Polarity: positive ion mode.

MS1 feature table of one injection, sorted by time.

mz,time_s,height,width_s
521.272,631,6.4e1,6
1153.652,631,2.3e1,3
293.212,632,2.3e1,3
243.209,633,6.0e1,6
1370.759,633,4.7e1,7
1216.663,633,3.4e1,4
1042.509,633,3.3e1,5
571.238,633,3.2e1,12
1406.647,633,2.9e1,4
627.263,633,2.1e1,6
706.321,633,8.8e1,5
704.824,633,7.1e1,10
702.348,633,6.0e1,4
540.310,633,3.8e1,4
358.156,633,2.6e1,6
368.645,633,2.4e1,11
728.284,633,2.3e1,8
707.827,633,2.0e1,6
708.401,634,6.1e1,4
569.235,634,4.3e1,4
366.146,634,4.2e1,11
367.643,634,4.2e1,6
309.203,634,3.1e1,8
728.294,634,2.7e1,8
733.295,634,5.6e1,4
262.224,634,4.4e1,6
577.272,634,3.5e1,4
100.508,634,2.4e1,67
139.987,634,2.3e1,4
722.428,635,4.7e1,4
1353.729,635,3.3e1,8
674.299,635,2.4e1,4
633.274,636,4.4e1,10
1377.706,636,3.1e1,4
1371.747,636,2.8e1,5
1045.018,636,2.2e1,8
708.410,636,5.6e1,4
593.243,636,3.8e1,9
468.306,636,3.5e1,5
1043.012,636,3.1e1,6
